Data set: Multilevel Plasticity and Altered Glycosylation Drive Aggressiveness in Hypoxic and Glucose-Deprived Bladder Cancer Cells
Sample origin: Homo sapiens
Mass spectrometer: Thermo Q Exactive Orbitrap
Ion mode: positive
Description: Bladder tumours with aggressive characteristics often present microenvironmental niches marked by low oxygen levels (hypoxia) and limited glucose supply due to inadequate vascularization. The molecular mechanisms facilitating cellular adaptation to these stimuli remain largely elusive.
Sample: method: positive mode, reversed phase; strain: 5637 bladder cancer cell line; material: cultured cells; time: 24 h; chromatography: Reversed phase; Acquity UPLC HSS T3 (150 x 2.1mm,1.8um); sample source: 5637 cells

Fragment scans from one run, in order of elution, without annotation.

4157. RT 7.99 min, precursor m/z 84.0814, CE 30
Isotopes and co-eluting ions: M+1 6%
strong (>30%): 53.1809 59.0920 59.5446 61.5858 71.9527 72.0287 84.0815

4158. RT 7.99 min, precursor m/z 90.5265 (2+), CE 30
strong (>30%): 56.9657
medium (5-30%): 58.5054 67.5106 72.0816 73.0485 79.0186

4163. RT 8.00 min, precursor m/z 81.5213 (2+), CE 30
strong (>30%): 56.9657 63.0073 65.9944 79.0548
medium (5-30%): 75.4506 89.5335 93.8163 98.2553 108.5197 120.7459 121.4535 129.5334 131.4312 140.5529

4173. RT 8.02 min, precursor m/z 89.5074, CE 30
strong (>30%): 72.0452

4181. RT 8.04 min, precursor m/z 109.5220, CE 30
strong (>30%): 87.0046
medium (5-30%): 71.9410 74.9984 77.9994
weak (<5%): 65.9932 72.9379 86.0072

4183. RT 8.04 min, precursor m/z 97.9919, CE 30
strong (>30%): 56.9657
medium (5-30%): 71.9411 74.9983 77.9995 87.0047
weak (<5%): 57.0456 72.9379

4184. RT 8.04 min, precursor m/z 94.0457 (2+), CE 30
strong (>30%): 71.0299
medium (5-30%): 59.5220 62.0247 71.5303 80.0351 82.0145
weak (<5%): 72.0287 82.5377 100.0248

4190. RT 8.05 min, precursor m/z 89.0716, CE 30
strong (>30%): 72.0452
medium (5-30%): 89.0716

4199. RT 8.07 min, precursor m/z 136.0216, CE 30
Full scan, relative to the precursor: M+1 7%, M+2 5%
strong (>30%): 136.0218
weak (<5%): 109.0112

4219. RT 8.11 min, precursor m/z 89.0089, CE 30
strong (>30%): 72.0452

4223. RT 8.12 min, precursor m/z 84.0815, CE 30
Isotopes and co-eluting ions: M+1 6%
strong (>30%): 65.7711 78.2428

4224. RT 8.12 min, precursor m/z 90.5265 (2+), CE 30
strong (>30%): 56.9656
medium (5-30%): 58.5055 67.5107 70.0134 72.0816 73.0485 79.0187 164.9820
weak (<5%): 65.0393

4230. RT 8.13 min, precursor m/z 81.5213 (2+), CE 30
strong (>30%): 56.9657 65.9944 79.0551
medium (5-30%): 50.3093 53.0033 53.4496 53.6978 56.3588 58.9271 62.0981 62.4110 63.0073 65.8393 71.0301 71.0425 73.0145 74.5028 90.2039 90.9395 108.5207 161.6359

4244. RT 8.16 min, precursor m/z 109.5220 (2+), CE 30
strong (>30%): 77.5011 86.5063 87.0046 112.9672 113.9641
medium (5-30%): 65.9931 71.9410 72.9379 74.9984 77.9995 96.0098 98.0140 130.9775 131.9745
weak (<5%): 67.0551

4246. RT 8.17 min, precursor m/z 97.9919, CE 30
strong (>30%): 56.9657
medium (5-30%): 57.0457 71.9412 74.9984 87.0049
weak (<5%): 65.9933 77.9994

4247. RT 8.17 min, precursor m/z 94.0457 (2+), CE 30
strong (>30%): 71.0299
medium (5-30%): 59.5220 62.0247 71.5304 80.0351 82.0145
weak (<5%): 72.0286 82.5379 100.0250

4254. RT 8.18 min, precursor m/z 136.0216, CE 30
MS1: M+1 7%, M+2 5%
strong (>30%): 136.0218
weak (<5%): 109.0111

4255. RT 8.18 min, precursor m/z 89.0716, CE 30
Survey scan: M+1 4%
strong (>30%): 72.0452
medium (5-30%): 89.0716

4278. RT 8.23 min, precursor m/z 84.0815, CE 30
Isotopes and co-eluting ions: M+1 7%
strong (>30%): 54.1567 70.2487 70.4012 73.2083 76.5585 84.0816

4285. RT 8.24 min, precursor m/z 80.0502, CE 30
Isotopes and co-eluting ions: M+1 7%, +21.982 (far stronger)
strong (>30%): 80.0502
medium (5-30%): 63.9985
weak (<5%): 53.0394 61.0115

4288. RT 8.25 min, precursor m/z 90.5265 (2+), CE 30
strong (>30%): 56.9657
medium (5-30%): 67.5108 72.0815 73.0485 79.0186

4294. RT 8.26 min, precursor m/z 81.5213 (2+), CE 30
strong (>30%): 56.9657 63.0074 65.9943 79.0550
medium (5-30%): 52.2899 69.2495 90.3433 103.4100

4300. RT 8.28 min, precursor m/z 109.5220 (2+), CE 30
strong (>30%): 86.5063 87.0046 112.9672 113.9640
medium (5-30%): 65.9931 71.9410 74.9984 77.5010 77.9995 130.9776 131.9744
weak (<5%): 84.0035 86.0070

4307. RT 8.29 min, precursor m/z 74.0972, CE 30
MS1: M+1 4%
strong (>30%): 74.0608 74.0972

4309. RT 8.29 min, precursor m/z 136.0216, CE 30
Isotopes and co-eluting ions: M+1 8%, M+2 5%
strong (>30%): 136.0217
weak (<5%): 109.0113

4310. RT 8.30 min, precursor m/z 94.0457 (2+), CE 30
strong (>30%): 71.0299
medium (5-30%): 59.5220 62.0246 71.5303 72.0286 80.0351 82.0146 100.0248

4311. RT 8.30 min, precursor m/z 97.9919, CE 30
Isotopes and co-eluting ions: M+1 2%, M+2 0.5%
strong (>30%): 56.9657
medium (5-30%): 57.0456 71.9411 74.9983 87.0047
weak (<5%): 72.9379

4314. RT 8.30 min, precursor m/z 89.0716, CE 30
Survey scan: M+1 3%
strong (>30%): 72.0452
medium (5-30%): 89.0716

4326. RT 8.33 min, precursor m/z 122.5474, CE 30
strong (>30%): 56.9657 70.0134 79.0186 88.0238
medium (5-30%): 61.0082

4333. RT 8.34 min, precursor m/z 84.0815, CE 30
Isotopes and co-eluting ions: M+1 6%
strong (>30%): 53.0031 72.0284 80.7042 82.4996 84.0816
